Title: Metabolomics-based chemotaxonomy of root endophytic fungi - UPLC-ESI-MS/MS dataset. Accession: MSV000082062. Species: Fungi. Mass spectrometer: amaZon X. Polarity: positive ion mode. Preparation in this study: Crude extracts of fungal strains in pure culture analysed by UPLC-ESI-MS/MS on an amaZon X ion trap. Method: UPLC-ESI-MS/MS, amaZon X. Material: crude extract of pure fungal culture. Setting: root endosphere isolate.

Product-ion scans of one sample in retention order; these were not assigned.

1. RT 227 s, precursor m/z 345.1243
strong (>30%): 313.058
medium (5-30%): 169.049 314.087 327.111

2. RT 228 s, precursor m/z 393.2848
strong (>30%): 232.023 268.108 269.117 300.050 364.072 366.059 374.007 375.138 376.062
medium (5-30%): 137.114 170.132 173.136 198.053 216.005 217.027 222.195 227.149 257.145 266.171 267.043 277.085 281.108 309.199 320.872 334.082 335.237 356.092 361.101

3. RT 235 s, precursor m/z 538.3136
strong (>30%): 475.077 480.032 502.050 503.087 519.061 520.114 521.090
medium (5-30%): 253.106 262.996 271.992 379.102 409.959 464.167 473.977 474.178 476.075 477.094 481.043 485.068 491.162 491.955 492.162 493.118 495.048 501.041 501.260 504.057 522.166

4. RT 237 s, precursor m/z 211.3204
strong (>30%): 151.071 153.118 167.016 178.991 181.070 183.050 191.103 193.046
medium (5-30%): 108.992 111.085 123.116 125.019 127.024 133.115 149.178 155.049 165.067 165.960 168.084 179.866 186.084 192.178 194.035
weak (<5%): 131.053

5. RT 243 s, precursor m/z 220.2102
strong (>30%): 192.084
medium (5-30%): 174.039 175.088 175.866 177.048 199.089
weak (<5%): 132.897 137.172 163.049 189.178 191.115 202.136

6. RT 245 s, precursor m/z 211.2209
strong (>30%): 166.978 190.987
medium (5-30%): 111.019 127.084 135.044 145.116 147.102 149.023 153.043 163.116 165.114 175.209 178.959 192.071 193.086
weak (<5%): 122.957 190.115

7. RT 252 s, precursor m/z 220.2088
strong (>30%): 173.209 177.052 192.110 202.046
medium (5-30%): 159.073 179.916 201.051

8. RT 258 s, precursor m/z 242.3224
strong (>30%): 224.140
medium (5-30%): 111.022 121.157 135.113 137.144 140.117 154.016 163.085 167.084 180.209 194.209 205.179 222.136
weak (<5%): 109.053 123.056 198.157

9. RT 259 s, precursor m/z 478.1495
strong (>30%): 265.074 368.070 406.060 434.137 448.148 459.227 460.076 461.126
medium (5-30%): 250.025 266.062 267.993 284.003 285.050 350.046 362.023 363.156 363.989 369.092 382.139 407.029 422.225 430.032 431.130 435.108 447.074 449.154 458.072 476.315

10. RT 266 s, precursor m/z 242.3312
strong (>30%): 181.024 223.094
medium (5-30%): 121.079 123.060 163.198 169.058 195.804 207.125 224.126 224.930
weak (<5%): 106.975 109.122 151.991 181.986 195.011 199.096 222.101

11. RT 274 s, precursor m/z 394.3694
strong (>30%): 226.021 350.047 376.107 377.120
medium (5-30%): 215.947 224.065 227.032 227.967 241.987 243.037 244.036 244.952 269.043 278.047 324.059 349.433 351.046 364.104 365.163 375.151
weak (<5%): 153.177 269.978 306.096 346.095 347.169 348.072 348.781 378.111

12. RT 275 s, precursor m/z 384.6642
strong (>30%): 264.094 366.169
medium (5-30%): 153.165 216.009 218.041 231.097 246.039 265.112 282.122 313.093 342.119 348.127 365.183 367.143 383.074
weak (<5%): 195.110 339.123 340.082 356.133 368.196

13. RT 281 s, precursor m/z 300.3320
strong (>30%): 184.106 224.160
medium (5-30%): 123.055 140.086 166.160 167.108 185.136 240.134 268.143 282.177
weak (<5%): 110.049 152.104 179.108 281.049

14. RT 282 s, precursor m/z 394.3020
strong (>30%): 268.095 375.127 376.069 377.156
medium (5-30%): 167.032 171.075 211.050 216.048 241.747 243.962 253.019 269.089 269.273 273.172 274.131 304.056 323.289 325.118 345.004 347.010 349.240 349.846 350.090 357.997 364.117 366.121 367.128 370.377

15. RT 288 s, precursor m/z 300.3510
strong (>30%): 184.107 224.207
medium (5-30%): 123.101 136.101 154.099 166.095 167.114 179.093 225.161 240.175 268.121 282.118
weak (<5%): 110.048 140.123 183.132 185.154 280.983 281.182 283.115

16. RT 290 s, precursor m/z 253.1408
strong (>30%): 169.063 189.098 191.098 209.070 233.088 235.085
medium (5-30%): 111.110 137.069 139.036 149.091 151.039 163.093 167.007 175.098 177.100 179.120 190.076 193.032 205.187 207.068 217.095 223.034 234.073
weak (<5%): 145.110 165.161 173.070 192.071 209.988

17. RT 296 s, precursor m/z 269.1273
strong (>30%): 251.079
medium (5-30%): 221.061 249.064
weak (<5%): 223.086 224.167 250.129 252.020

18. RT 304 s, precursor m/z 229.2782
strong (>30%): 169.089 197.088 211.113
medium (5-30%): 125.053 151.107 153.129 179.105 209.059 215.074
weak (<5%): 115.081 123.081 191.122 210.151

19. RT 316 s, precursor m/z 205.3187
strong (>30%): 121.096 151.128 159.106 163.118 177.093
medium (5-30%): 107.059 117.099 119.082 135.131 144.071 149.070 164.178 187.132
weak (<5%): 122.053 161.103

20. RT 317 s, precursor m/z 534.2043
strong (>30%): 428.069 429.094
medium (5-30%): 490.033
weak (<5%): 472.028

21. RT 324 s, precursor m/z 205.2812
strong (>30%): 149.063 159.133 163.126 177.036
medium (5-30%): 121.095 131.053 135.156 139.021 145.130 147.084 151.003 175.214 184.991 187.099
weak (<5%): 107.074 186.872

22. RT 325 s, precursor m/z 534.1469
strong (>30%): 474.076 486.094 504.055 515.110 516.071 517.049
medium (5-30%): 263.084 311.087 312.047 319.016 428.068 429.099 442.152 443.173 444.118 471.078 472.080 473.142 475.039 487.085 488.196 490.102 497.166 498.109 499.147 503.073 505.083 514.197

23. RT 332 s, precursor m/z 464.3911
strong (>30%): 374.106 446.106
medium (5-30%): 302.096 375.086 386.149 404.070 447.138
weak (<5%): 344.124 376.127 405.110 448.111

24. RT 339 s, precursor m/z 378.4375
strong (>30%): 220.050
medium (5-30%): 123.034 221.083 342.023 360.100
weak (<5%): 192.009 343.069 361.092

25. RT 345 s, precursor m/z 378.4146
strong (>30%): 220.061
medium (5-30%): 123.067 221.063 342.054 359.142 360.112 361.086
weak (<5%): 341.077

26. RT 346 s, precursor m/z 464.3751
strong (>30%): 374.114
medium (5-30%): 302.106 375.104 386.125 404.117 445.152 446.114 447.148
weak (<5%): 344.068 372.078 376.198 448.068

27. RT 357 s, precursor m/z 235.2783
strong (>30%): 189.101 217.087
medium (5-30%): 161.105 175.103
weak (<5%): 150.996 207.102

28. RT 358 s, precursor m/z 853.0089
strong (>30%): 706.424 707.412
medium (5-30%): 398.292 399.322 560.396 708.353

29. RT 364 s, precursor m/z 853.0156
strong (>30%): 706.369 707.426
medium (5-30%): 398.336 399.290 404.146 414.237 442.078 460.149 531.217 708.331 809.266 814.162 815.194 816.110 823.174 832.218 833.231 834.320 835.265
weak (<5%): 303.162 433.038 464.021 637.080 657.287 778.917 807.153 822.291 850.483

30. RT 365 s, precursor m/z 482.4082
strong (>30%): 286.046 434.114 464.137 465.113
medium (5-30%): 287.051 435.097 446.120 447.131 463.213 466.135
weak (<5%): 256.013 341.064

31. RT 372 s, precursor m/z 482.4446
strong (>30%): 438.174 465.073
medium (5-30%): 327.037 439.179 463.136 464.197 466.070
weak (<5%): 345.116 396.192 402.174 420.150 434.146 447.185

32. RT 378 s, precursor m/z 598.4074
strong (>30%): 327.040 442.065 465.081 483.033
medium (5-30%): 295.986 328.035 358.137 424.071 425.082 441.132 464.115 466.090 482.014 483.934 550.023 563.090 579.927 580.149 581.073
weak (<5%): 329.262 369.052 441.415 443.005 466.978 484.198 520.102

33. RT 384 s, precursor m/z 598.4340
strong (>30%): 442.082 465.075 483.025 580.072
medium (5-30%): 296.057 327.041 328.059 358.025 424.129 425.116 443.089 464.161 466.088 467.067 481.101 481.893 482.284 484.102 563.069 579.110 579.592 580.968
weak (<5%): 344.039 441.342 520.039 549.159 549.834 562.153

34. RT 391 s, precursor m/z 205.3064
strong (>30%): 121.116 135.053 175.209 185.086
medium (5-30%): 105.052 109.084 133.147 159.145 177.020 180.923

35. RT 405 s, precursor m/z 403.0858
strong (>30%): 345.144 367.166 385.144
medium (5-30%): 285.136 303.131 317.114 327.177 339.131 340.182 341.262 343.158 346.120 368.140 383.177 384.195 386.151
weak (<5%): 205.118 286.113 299.197 328.164 331.130 344.207 365.260

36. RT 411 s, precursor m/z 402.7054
strong (>30%): 365.221 383.211 385.137
medium (5-30%): 205.073 231.082 285.094 289.169 303.133 327.225 331.107 335.203 343.144 345.154 353.169 355.212 366.206 367.128 384.191 386.156
weak (<5%): 199.082 201.165 213.165 243.180 319.230 337.208 339.131 346.112 347.205

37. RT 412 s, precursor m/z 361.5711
strong (>30%): 343.174
medium (5-30%): 233.064 234.075 317.128 344.125
weak (<5%): 275.073 285.107 307.116 342.085

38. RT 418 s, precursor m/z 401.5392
strong (>30%): 205.148 231.073 303.122 331.093 345.120 367.125 383.209 385.133
medium (5-30%): 233.084 249.103 273.121 285.109 289.108 327.148 337.177 339.109 343.120 349.086 353.216 354.189 355.150 355.988 359.144 361.150 365.238 366.249 382.170 384.184

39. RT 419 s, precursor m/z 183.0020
strong (>30%): 107.084 109.137 123.121
medium (5-30%): 121.136 125.003 135.164 137.157 138.185 147.084 163.115
weak (<5%): 111.001 141.047 152.991

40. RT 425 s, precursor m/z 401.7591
strong (>30%): 365.221 383.230
medium (5-30%): 205.105 231.100 303.138 331.114 335.194 337.249 347.145 353.196 366.218 384.231 385.150
weak (<5%): 199.121 213.138 247.082 253.170 261.156 285.154 289.192 307.199 317.227 336.195 355.228 367.143

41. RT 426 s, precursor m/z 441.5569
strong (>30%): 371.110
medium (5-30%): 385.131 397.114 411.248 413.200 423.168 424.181 425.134
weak (<5%): 313.018 412.115 414.196

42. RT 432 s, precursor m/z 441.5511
strong (>30%): 371.115 397.174 423.195 424.270 425.206
medium (5-30%): 173.032 233.064 285.104 313.122 343.149 345.986 353.133 367.121 369.094 370.111 379.186 381.229 382.134 383.066 385.136 395.090 398.191 399.153 404.207 405.140 412.074 413.120 422.182

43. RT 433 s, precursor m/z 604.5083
strong (>30%): 372.130 499.130 500.178 544.200 558.175 568.109 574.138 585.178 586.179 587.108
medium (5-30%): 314.114 333.094 354.073 471.181 513.187 516.156 517.117 526.182 527.255 529.088 540.091 541.183 546.200 556.122 557.194 567.137 569.058 576.149

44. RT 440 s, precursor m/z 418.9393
strong (>30%): 383.242 401.207
medium (5-30%): 365.215 375.203 384.286 399.198 402.210
weak (<5%): 355.232 357.122 366.183 381.198 400.183

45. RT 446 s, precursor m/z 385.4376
strong (>30%): 367.251
medium (5-30%): 213.066 321.177 337.224 339.237 349.246 350.211 368.195
weak (<5%): 133.137 185.113 215.205 225.136 229.209 231.074 267.157 291.126 293.125 309.198

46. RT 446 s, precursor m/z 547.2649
strong (>30%): 385.217
medium (5-30%): 367.176 386.195
weak (<5%): 368.229 529.211

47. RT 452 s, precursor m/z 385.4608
strong (>30%): 285.109 367.223
medium (5-30%): 201.163 215.147 231.175 321.237 337.251 339.235 343.111 349.218 350.172 368.210
weak (<5%): 135.070 163.093 191.195 199.141 203.176 213.122 229.104 253.151 255.177 275.114 286.101 291.199 309.164 340.306 366.221

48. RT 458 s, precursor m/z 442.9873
strong (>30%): 285.110 423.110 425.175
medium (5-30%): 227.161 233.089 259.153 273.075 286.102 303.100 325.180 353.191 359.134 365.203 367.233 371.077 379.169 383.163 385.158 387.229 397.136 399.125 405.210 424.186 426.111
weak (<5%): 311.074 361.170 369.157 407.115

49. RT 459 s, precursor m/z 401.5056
strong (>30%): 365.222 383.197
medium (5-30%): 201.112 215.108 255.219 265.089 285.170 337.223 347.202 355.216 366.207 382.156 384.201 385.166
weak (<5%): 173.158 187.078 211.117 213.074 223.117 229.105 231.126 247.154 267.208 309.133 319.218 327.201 335.274

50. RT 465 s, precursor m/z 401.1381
strong (>30%): 365.203 381.197 383.206
medium (5-30%): 189.193 213.113 217.197 229.185 231.161 241.138 255.134 257.128 285.146 301.194 311.168 325.194 327.136 337.224 339.190 347.207 353.186 355.201 357.217 363.192 366.232 382.246 384.232
weak (<5%): 201.089 203.150

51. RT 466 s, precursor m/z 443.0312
strong (>30%): 355.214 385.145 397.191 423.177 424.244 425.244
medium (5-30%): 262.022 281.108 283.255 285.120 295.178 303.142 325.071 327.137 353.197 356.189 360.175 369.201 371.156 381.342 383.158 386.119 399.210 407.276 413.226 415.134 426.179 427.243
